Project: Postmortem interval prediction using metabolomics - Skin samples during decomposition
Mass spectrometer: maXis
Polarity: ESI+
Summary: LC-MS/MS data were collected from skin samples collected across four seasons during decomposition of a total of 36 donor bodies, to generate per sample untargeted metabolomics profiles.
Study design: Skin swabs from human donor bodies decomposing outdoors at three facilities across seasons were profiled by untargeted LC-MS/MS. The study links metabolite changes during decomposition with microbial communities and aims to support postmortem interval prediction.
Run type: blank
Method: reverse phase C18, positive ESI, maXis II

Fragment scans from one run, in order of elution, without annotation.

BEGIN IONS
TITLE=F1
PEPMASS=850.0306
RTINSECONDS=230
808.0077 100
809.0096 24
807.9118 17
817.2443 12
810.0293 11
227.9305 11
523.8720 10
158.0553 10
152.9671 10
299.9015 10
363.9232 10
441.9598 10
655.9792 10
121.0583 9
452.9489 9
173.1251 8
249.0468 8
550.0468 8
END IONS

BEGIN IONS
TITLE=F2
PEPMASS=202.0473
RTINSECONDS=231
202.0531 100
201.0477 14
201.0014 7
201.2166 5
END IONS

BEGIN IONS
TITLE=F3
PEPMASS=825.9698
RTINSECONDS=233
825.9766 100
581.9047 38
581.9462 34
407.0424 33
337.8906 30
245.8970 23
337.9166 21
561.9343 20
693.9370 20
229.9403 19
247.8795 18
263.8907 18
357.8997 18
261.8887 17
364.2100 17
451.0181 17
695.9558 17
358.8895 16
END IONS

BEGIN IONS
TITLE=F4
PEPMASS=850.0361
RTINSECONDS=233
807.9906 100
850.0389 45
809.0099 34
359.9221 22
337.1088 18
655.9940 18
288.9987 16
531.1819 16
161.0977 14
533.0919 14
368.6540 14
388.9420 13
199.9919 13
248.9312 13
655.9353 12
538.9719 12
411.9229 12
436.7936 11
END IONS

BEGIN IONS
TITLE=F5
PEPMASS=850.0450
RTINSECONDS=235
807.9935 100
850.0469 50
810.0130 24
808.9773 23
365.1356 21
305.0188 18
299.9133 15
408.0692 15
411.9680 15
353.9367 15
338.0199 13
408.9985 13
265.2639 13
249.0492 13
509.3164 12
212.9166 12
319.9224 12
675.9158 12
END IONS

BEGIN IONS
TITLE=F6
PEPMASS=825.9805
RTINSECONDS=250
263.8949 100
133.1107 93
296.9437 78
561.9229 75
417.9614 72
448.8819 72
532.8404 69
266.9092 65
273.0674 62
449.9171 61
470.9303 56
581.9066 55
274.9250 54
228.9097 53
471.9393 52
449.8932 49
232.9148 48
302.9996 48
END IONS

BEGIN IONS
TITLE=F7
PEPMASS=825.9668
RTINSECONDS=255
117.0731 100
541.1613 83
693.9048 83
238.0319 76
303.0754 70
317.9584 66
263.9010 62
309.8908 62
565.8359 61
252.9434 60
337.9073 60
375.1300 60
243.8772 57
427.8372 57
261.9072 56
431.9480 56
247.8870 52
430.1702 52
END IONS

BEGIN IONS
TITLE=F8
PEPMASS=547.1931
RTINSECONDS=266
337.1020 100
338.1087 22
233.0781 19
339.1089 6
234.0823 3
407.0921 2
338.0487 2
235.1335 2
357.2041 2
365.1768 2
233.0206 2
340.1224 2
511.1516 2
311.0683 2
365.1442 2
387.0167 2
334.1605 2
281.0908 2
END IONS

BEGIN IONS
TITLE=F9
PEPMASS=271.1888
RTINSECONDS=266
271.1917 100
149.0380 17
211.0726 12
269.2066 11
141.0941 10
216.9979 8
END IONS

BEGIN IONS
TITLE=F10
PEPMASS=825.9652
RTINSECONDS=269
825.9676 100
391.0666 17
109.0624 17
582.8882 15
337.1030 14
822.9951 13
263.0763 13
581.8836 13
299.9265 12
409.0583 12
263.8916 12
541.1755 12
675.9518 11
568.9766 11
400.0767 10
673.9402 10
324.9126 10
601.9300 10
END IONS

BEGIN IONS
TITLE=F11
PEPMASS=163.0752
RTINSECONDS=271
163.0719 100
105.0322 52
108.0546 10
145.1040 7
137.0863 3
END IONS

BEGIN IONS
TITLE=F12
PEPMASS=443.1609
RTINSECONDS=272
233.0798 100
234.0587 49
125.0992 35
147.0998 27
160.9917 25
233.0283 23
293.0237 22
417.1994 17
407.1197 9
347.1556 8
391.7618 7
235.0475 6
END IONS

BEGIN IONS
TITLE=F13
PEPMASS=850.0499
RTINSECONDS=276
807.9924 100
850.0476 64
809.0383 27
297.9108 24
807.9042 20
471.9569 18
268.9225 18
233.1314 17
236.9706 16
485.3551 16
635.9503 16
495.0593 15
357.9531 14
375.0485 14
564.2572 14
554.9932 13
444.9236 13
543.9535 12
END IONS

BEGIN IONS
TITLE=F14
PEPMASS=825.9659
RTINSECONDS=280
825.9688 100
579.9376 22
334.0995 15
337.0248 15
581.9335 15
373.0688 14
355.8975 14
365.1205 13
293.0429 12
339.1091 12
514.0099 12
563.9249 12
693.9578 12
507.1620 11
406.9555 11
489.7137 11
790.9520 10
380.9787 10
END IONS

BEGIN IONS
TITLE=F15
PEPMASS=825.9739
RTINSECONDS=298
825.9731 100
693.9579 48
167.1116 37
581.9546 36
569.1910 33
583.9147 29
249.0388 29
155.1097 28
543.1777 27
267.0363 26
711.8495 26
581.9130 24
339.9041 21
264.8822 21
337.0773 21
262.8910 20
539.1552 20
700.1827 20
END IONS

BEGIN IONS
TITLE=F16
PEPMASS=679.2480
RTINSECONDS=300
365.1330 100
337.1031 46
366.1393 22
338.1047 10
367.1440 3
365.0249 3
339.0815 1
243.0903 1
339.1127 1
337.0156 1
END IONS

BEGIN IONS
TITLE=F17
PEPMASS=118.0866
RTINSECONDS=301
89.0603 100
END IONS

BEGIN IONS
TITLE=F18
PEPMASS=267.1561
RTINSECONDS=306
267.1525 100
125.0956 24
163.0359 23
138.0176 18
209.1217 16
207.1231 15
208.8139 8
93.8763 7
END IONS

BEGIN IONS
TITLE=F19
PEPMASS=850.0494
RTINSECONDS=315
807.9949 100
635.9740 24
286.0545 22
848.4244 22
169.0957 20
254.9525 18
675.9325 18
807.8541 18
299.9442 18
441.9492 18
675.9832 17
451.9725 17
814.1995 17
695.9638 16
414.9190 15
808.9942 15
809.2332 15
313.1866 14
END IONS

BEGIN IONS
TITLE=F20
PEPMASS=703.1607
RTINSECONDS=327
365.1372 100
407.0562 83
409.0478 47
160.9949 38
406.9890 30
408.0783 19
410.0625 18
406.9326 16
408.0503 15
389.0154 15
365.0866 13
389.0628 13
421.1664 12
407.9816 11
427.0303 11
197.0065 11
195.0774 10
160.9423 10
END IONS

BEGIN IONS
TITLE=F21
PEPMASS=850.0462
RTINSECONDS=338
808.0006 100
337.1111 20
809.0041 15
807.9038 14
847.9431 13
359.9508 12
506.9772 11
315.9163 11
611.0683 11
675.7980 10
208.9656 10
329.9563 10
582.9482 10
341.9493 9
432.9092 9
555.1891 9
676.0033 9
266.0313 9
END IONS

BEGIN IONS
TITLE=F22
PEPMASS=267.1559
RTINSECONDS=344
267.1563 100
97.0925 25
109.1055 14
160.9921 13
249.1433 11
241.1032 11
261.0376 10
223.1748 8
144.9173 6
241.7716 5
END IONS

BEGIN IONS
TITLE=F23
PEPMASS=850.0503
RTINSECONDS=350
808.0040 100
807.9539 49
807.9102 34
234.9549 26
339.9351 26
809.0147 24
391.0912 20
365.1035 19
317.9325 18
336.9083 18
491.0067 17
503.9301 17
533.9529 17
245.9355 15
256.9734 15
272.9362 15
280.9748 15
583.8660 15
END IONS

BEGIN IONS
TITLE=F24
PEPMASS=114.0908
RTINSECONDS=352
114.0908 100
98.2678 19
END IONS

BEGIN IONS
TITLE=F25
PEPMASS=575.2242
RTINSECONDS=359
365.1385 100
337.1004 67
261.1054 46
366.1402 19
338.1074 14
367.1351 8
233.0679 8
262.1112 7
297.1016 7
339.0956 6
364.9580 6
435.1085 6
537.1109 6
367.1559 6
319.1213 5
149.0539 5
317.2034 5
391.0915 5
END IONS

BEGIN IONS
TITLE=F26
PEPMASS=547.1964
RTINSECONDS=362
337.1066 100
338.1132 17
233.0761 13
339.1061 4
160.9879 3
267.1235 3
487.3578 3
544.3696 2
234.0818 2
251.0155 2
337.0045 2
407.0548 2
419.0262 2
283.2908 2
248.9216 2
235.0863 1
339.2098 1
233.0198 1
END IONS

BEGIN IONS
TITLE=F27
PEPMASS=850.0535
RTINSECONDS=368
807.9927 100
228.9019 27
807.8223 18
529.0178 17
809.0197 17
339.9494 16
590.5228 14
299.9288 14
338.1096 14
382.0758 14
411.9207 13
365.0631 12
523.9448 12
543.9768 12
544.1165 12
675.9952 12
815.2064 12
809.9868 11
END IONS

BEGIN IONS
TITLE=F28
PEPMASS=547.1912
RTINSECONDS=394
337.1023 100
338.1051 38
339.1096 13
233.0618 8
407.0843 4
349.1661 3
371.0861 3
233.0900 3
394.2221 3
462.9972 3
367.1064 2
508.1354 2
337.0083 2
234.0616 2
347.0362 2
319.9191 2
489.3123 2
545.0280 2
END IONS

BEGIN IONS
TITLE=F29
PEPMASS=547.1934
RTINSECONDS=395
337.1063 100
338.1106 26
233.0798 24
233.0540 7
365.1125 7
397.4357 5
115.9519 4
163.0744 4
338.0381 4
516.9484 3
336.9380 3
417.0819 3
510.0038 3
339.1193 3
443.1593 3
149.0183 3
500.8560 3
486.3289 3
END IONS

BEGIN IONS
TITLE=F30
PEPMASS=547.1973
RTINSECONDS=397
337.1026 100
233.0826 15
338.1092 14
339.1116 4
209.1394 4
268.0671 3
437.0303 2
97.1023 2
336.9930 2
238.9400 2
322.0203 2
233.1157 2
299.0670 2
305.7867 2
407.0654 2
471.4269 2
333.7220 1
337.3727 1
END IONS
